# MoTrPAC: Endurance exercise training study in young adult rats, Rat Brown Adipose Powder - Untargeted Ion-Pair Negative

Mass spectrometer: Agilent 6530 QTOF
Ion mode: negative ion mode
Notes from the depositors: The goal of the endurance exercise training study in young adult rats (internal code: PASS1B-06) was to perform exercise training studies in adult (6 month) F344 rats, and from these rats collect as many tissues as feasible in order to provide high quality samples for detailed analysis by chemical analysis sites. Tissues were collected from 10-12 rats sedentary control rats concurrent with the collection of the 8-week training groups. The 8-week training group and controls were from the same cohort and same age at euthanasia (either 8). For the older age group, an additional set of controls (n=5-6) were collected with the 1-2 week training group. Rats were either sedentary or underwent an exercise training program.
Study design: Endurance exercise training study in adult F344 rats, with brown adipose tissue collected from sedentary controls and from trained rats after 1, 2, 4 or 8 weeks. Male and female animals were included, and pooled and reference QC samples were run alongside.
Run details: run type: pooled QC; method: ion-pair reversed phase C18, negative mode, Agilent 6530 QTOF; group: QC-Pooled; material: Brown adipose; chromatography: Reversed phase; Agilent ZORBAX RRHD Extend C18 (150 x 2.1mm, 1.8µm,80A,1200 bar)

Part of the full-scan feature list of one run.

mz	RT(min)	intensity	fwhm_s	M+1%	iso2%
719.907	10.60	5.6e3	10	20	-
804.884	10.60	4.4e3	8	18	-
401.898	10.60	3.5e3	9	-	-
549.952	10.60	3.0e3	12	-	-
465.106	10.60	2.4e3	7	-	-
889.862	10.60	2.3e3	10	-	-
1056.946	10.60	2.3e3	12	51	-
589.922	10.60	2.2e3	10	-	-
347.150	10.61	6.1e3	4	-	-
1195.933	10.61	3.4e3	6	-	-
444.129	10.61	2.7e3	5	-	-
1078.928	10.61	2.6e3	9	-	-
991.114	10.61	2.4e3	3	-	-
1129.985	10.63	1.1e4	5	33	15
792.946	10.63	7.7e3	5	24	-
877.924	10.63	4.5e3	5	-	-
1173.949	10.63	4.2e3	5	-	-
786.930	10.63	2.6e3	6	-	-
720.963	10.63	2.5e3	6	-	-
698.984	10.63	2.2e3	5	-	-
1086.021	10.65	9.0e3	6	33	-
1151.967	10.65	6.9e3	6	-	-
679.969	10.65	4.1e3	6	-	-
1084.976	10.65	3.3e3	5	-	-
701.950	10.65	3.2e3	6	-	-
1123.991	10.65	2.8e3	6	-	-
1145.971	10.65	2.5e3	4	-	-
1062.997	10.65	2.4e3	5	48	-
708.123	10.66	1.0e4	5	-	-
793.101	10.66	6.1e3	5	35	-
878.078	10.66	2.9e3	4	28	-
1193.134	10.66	2.6e3	5	-	-
771.118	10.68	8.9e3	5	35	15
832.099	10.70	4.6e3	7	28	-
1057.155	10.71	2.5e3	8	-	-
522.986	10.71	2.5e3	28	-	-
593.020	10.73	3.6e3	6	-	-
828.112	10.73	2.8e3	7	-	-
882.116	10.73	2.8e3	4	-	-
904.105	10.73	2.7e3	7	35	-
